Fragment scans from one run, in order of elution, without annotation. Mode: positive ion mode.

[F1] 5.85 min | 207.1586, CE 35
>20%: 89.0207, 132.9866, 145.0408, 151.0742
<20%: 160.9108, 189.1172

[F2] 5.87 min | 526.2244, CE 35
>20%: 303.6720, 401.0013, 438.3582, 470.3943, 479.7951, 481.2798, 482.9286, 489.8632, 507.7463, 508.7740

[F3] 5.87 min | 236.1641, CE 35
>20%: 166.0288
<20%: 150.9850, 221.0760

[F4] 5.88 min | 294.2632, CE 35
>20%: 249.0661
<20%: 173.1139, 253.0839, 275.9796

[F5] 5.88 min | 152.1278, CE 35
>20%: 135.1057
<20%: 106.9939, 108.8743, 110.9359, 123.9878

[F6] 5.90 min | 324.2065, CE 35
>20%: 268.1341
<20%: 212.1472, 278.9308

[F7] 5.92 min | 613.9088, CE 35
>20%: 555.2455, 596.0452
<20%: 267.9854, 354.8448, 355.9228, 357.3669, 502.1173, 573.0622

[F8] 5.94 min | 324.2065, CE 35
>20%: 268.1567
<20%: 212.0956, 278.9755

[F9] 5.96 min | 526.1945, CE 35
>20%: 393.6728, 432.9901, 467.0530, 484.5442, 508.7615
<20%: 435.9076, 466.2341, 468.2772, 475.1771, 499.2715

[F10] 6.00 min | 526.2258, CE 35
>20%: 301.9108, 438.9768, 479.9850, 489.9185, 491.2080, 495.9448, 506.1152, 507.8282, 508.8901, 509.4911, 516.6974
<20%: 424.0189, 499.0195

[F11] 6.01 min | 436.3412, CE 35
>20%: 390.9205
<20%: 260.1951, 417.4959, 418.4165

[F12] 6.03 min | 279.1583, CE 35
>20%: 149.0204, 204.9600
<20%: 166.9962, 173.0625, 219.2115, 221.0342, 223.0534, 232.8713, 234.9971, 251.0788, 261.2670

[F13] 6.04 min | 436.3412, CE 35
>20%: 391.0445, 391.9980
<20%: 150.0196, 235.2132, 278.8905, 294.1140, 343.2355, 395.9915, 409.0669, 419.4554

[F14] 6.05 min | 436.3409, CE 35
>20%: 390.9548
<20%: 278.9082

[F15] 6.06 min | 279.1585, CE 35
>20%: 149.0023, 204.7942
<20%: 166.9438, 261.0899

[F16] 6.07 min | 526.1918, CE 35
>20%: 402.1618, 417.1785, 467.2545, 480.9203, 481.7910, 484.7250, 506.4910, 508.2101, 509.2213, 511.7233

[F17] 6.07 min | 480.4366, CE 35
>20%: 382.1082, 406.9138, 433.9938
<20%: 371.1334, 389.9174, 398.9252, 439.4237, 455.2734

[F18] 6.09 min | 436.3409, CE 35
>20%: 391.1295
<20%: 259.7413, 390.4808

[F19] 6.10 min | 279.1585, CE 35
>20%: 148.9300, 204.9651
<20%: 121.0083, 166.9590, 221.0423, 237.7757, 261.2370

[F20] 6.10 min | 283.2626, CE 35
>20%: 247.3069, 265.1736
<20%: 92.9937, 95.0120, 96.9504, 108.9551, 111.0771, 121.0175, 123.0216, 124.9834, 135.1083, 149.1656, 151.1731, 155.0574, 163.1048, 165.0516, 177.1048, 191.0437, 213.1662, 241.2217, 242.0080, 267.0255

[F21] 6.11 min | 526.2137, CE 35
>20%: 411.2214, 480.9252, 482.8843, 484.8387, 497.3900, 508.0317, 510.7790
<20%: 221.0096, 428.1714, 476.1956, 502.5949

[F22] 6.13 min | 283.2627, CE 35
>20%: 95.0169, 247.2625, 265.1991
<20%: 83.0626, 93.0400, 96.9835, 108.9699, 121.1237, 122.9798, 135.1379, 149.1466, 155.0846, 162.9766, 165.1657, 171.0243, 191.1268, 213.1973, 226.8159, 236.8378, 241.2076, 242.2726, 267.1657

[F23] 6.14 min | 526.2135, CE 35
>20%: 329.8692, 384.1781, 427.7103, 432.2736, 453.9928, 466.4578, 480.0239, 485.1375, 489.5987, 490.5210, 500.2662, 508.4861, 509.3878

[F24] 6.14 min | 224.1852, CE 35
>20%: 182.9679, 207.0733
<20%: 178.0730, 200.9310, 205.9126, 208.0374

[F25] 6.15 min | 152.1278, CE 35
>20%: 135.1060
<20%: 97.0762, 105.9747, 106.9644, 107.9434, 111.0065, 115.9898, 121.9906, 124.1457, 126.1294, 134.0854, 137.0130

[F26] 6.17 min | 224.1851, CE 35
>20%: 182.8115, 207.0306
<20%: 178.1186, 200.8050, 208.0957

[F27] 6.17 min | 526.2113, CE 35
>20%: 214.0507, 414.3149, 427.8088, 463.2888, 472.5059, 480.2325, 480.9282, 484.8743, 508.2430

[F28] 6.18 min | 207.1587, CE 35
>20%: 89.0069, 132.9805, 145.0064, 151.1094
<20%: 100.9453, 160.9675, 165.9577, 189.1671, 190.9931, 192.0763

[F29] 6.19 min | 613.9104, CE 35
>20%: 357.2492, 497.1266, 572.7166, 577.8814, 595.2806, 597.3145
<20%: 283.2245, 356.3856, 358.0936, 551.5382

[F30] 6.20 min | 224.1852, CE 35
>20%: 182.9205, 207.0987
<20%: 174.0925, 177.9361, 200.8911, 203.9654, 208.0639

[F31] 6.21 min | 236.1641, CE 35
>20%: 166.0006
<20%: 150.9877, 221.1446

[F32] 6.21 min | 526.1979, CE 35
>20%: 273.9648, 302.0607, 471.4343, 473.1561, 489.8091, 499.0671, 507.9424
<20%: 392.9671, 485.3666

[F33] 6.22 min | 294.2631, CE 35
>20%: 248.9860
<20%: 172.9436, 252.9769, 275.8628

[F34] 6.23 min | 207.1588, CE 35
>20%: 133.0883, 144.9463, 151.0436
<20%: 88.9253, 100.9936, 107.0737, 161.0148, 165.9435, 189.1240

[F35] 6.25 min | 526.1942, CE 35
>20%: 367.7248, 450.9086, 482.9030, 484.8948, 509.1996
<20%: 444.7886, 501.3821

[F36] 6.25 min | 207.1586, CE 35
>20%: 88.9983, 133.0053, 145.0561, 151.0670
<20%: 100.9453, 119.0512, 161.0981, 165.8963, 189.0936

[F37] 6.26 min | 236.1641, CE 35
>20%: 165.9832
<20%: 151.0564, 221.1625

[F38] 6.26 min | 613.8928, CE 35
>20%: 270.2406, 339.7627, 355.1270, 356.2891, 358.1220, 359.3319, 458.1721, 523.6282, 543.5865, 596.1556, 597.4714

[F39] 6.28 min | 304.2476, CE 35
>20%: 262.8578, 263.7735, 280.7644, 286.2105, 286.9719
<20%: 110.9885, 170.8143, 199.0704, 219.0135, 258.3177, 259.0883, 262.2004, 265.9730, 268.9480, 275.9803, 276.7065, 290.0948

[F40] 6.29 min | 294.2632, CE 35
>20%: 249.0320
<20%: 252.8703, 276.0758

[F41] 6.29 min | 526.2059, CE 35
>20%: 237.1721, 305.8512, 342.1507, 455.9023, 461.3437, 467.1301, 485.2764, 487.9782, 507.6606, 515.9593
<20%: 480.4708, 509.1081, 513.8538, 517.2880

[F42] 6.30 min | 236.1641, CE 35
>20%: 165.9890
<20%: 151.0600, 221.1245

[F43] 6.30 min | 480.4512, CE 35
>20%: 227.1040, 291.9383, 315.1256, 417.7348, 421.1924, 433.8713, 440.1512, 444.8162, 461.9680, 463.1875, 473.2747
<20%: 264.0560

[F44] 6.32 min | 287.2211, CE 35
>20%: 108.9786, 149.1544, 174.9049, 198.8130, 223.0662, 224.9832, 269.0978
<20%: 136.9878, 150.8742, 159.0471, 173.0935, 177.1534, 187.0214, 205.0033, 212.9823, 228.9878, 231.0044, 241.1573, 243.2402, 245.0906, 245.8677, 263.7692

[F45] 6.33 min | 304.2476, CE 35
>20%: 262.8451, 280.8574, 286.2867, 286.9684
<20%: 116.0623, 165.9340, 199.0257, 241.0254, 258.3244, 259.1980, 263.9115, 269.2036, 276.0545, 277.1584

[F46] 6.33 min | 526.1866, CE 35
>20%: 413.8375, 426.9562, 428.0804, 433.2368, 437.0040, 466.7800, 479.9824, 487.7879, 502.9694, 507.9672, 509.1777

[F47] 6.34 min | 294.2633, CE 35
>20%: 249.0775
<20%: 252.9769, 275.8775

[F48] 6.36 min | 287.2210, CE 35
>20%: 110.9782, 134.9799, 160.9213, 174.9081, 188.8920, 223.1289, 227.2672, 231.1962, 245.7698, 269.3332
<20%: 133.1144, 149.1463, 155.1135, 163.0576, 171.0673, 179.1026, 187.0580, 213.1504, 224.9283, 241.0829, 259.2130, 272.2662

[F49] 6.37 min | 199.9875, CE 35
>20%: 158.8864
<20%: 182.0245, 183.0264

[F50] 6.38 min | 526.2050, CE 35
>20%: 409.7953, 425.0125, 428.4601, 468.3399, 479.5477, 480.9587, 484.2946, 484.9495, 491.0997, 495.9202, 497.8936, 503.4005, 507.8450

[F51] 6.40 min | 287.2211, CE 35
>20%: 111.0307, 124.9439, 148.9193, 162.9422, 174.9853, 189.0999, 199.2060, 200.9942, 215.1106, 224.8969, 245.8584, 251.0835, 269.2359
<20%: 116.9612, 145.0489, 159.0522, 223.0670, 227.0770, 231.1172, 241.0263, 255.9077, 258.9328

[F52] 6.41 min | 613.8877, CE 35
>20%: 268.0991, 268.8267, 282.9313, 284.2607, 339.0718, 357.0744, 359.2549, 567.7810, 573.2780, 597.0042

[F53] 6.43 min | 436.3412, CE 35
>20%: 390.9739

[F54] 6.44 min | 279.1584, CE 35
>20%: 148.9760, 204.9338
<20%: 166.9689, 193.2133, 223.0873, 233.1962, 236.1868, 236.9921, 238.1014, 243.2028, 261.0313

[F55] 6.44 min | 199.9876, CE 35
>20%: 158.9534
<20%: 110.9946, 181.9407, 183.0877

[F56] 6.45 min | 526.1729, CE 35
>20%: 299.1822, 437.8033, 441.0291, 480.0761, 480.7404, 484.4604, 485.0974, 491.1585, 501.0993, 523.9937
<20%: 508.0786

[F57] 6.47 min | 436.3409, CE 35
>20%: 390.9834
<20%: 148.9630, 278.8210

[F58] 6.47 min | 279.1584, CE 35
>20%: 149.0321, 204.8508
<20%: 167.0655, 204.1797, 220.0606, 221.1546, 233.0926, 234.9852, 237.8598, 243.2217, 261.0726

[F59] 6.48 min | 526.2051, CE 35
>20%: 171.8461, 428.2036, 445.8557, 479.8761, 484.8529, 495.0075, 508.0876, 516.8234
<20%: 421.9169

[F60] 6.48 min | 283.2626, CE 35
>20%: 94.9746, 135.0735, 247.2566, 265.1568
<20%: 96.9800, 106.9590, 109.0468, 121.0387, 123.0425, 137.0813, 149.1363, 151.1432, 163.1888, 165.1112, 168.9951, 177.0534, 191.1919, 213.0832, 227.1946, 237.1060, 241.1461, 267.0317

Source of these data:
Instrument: LTQ-FT (Thermo Fisher Scientific)
Sample: blank or medium control
Title: LC-MS analysis of parsley
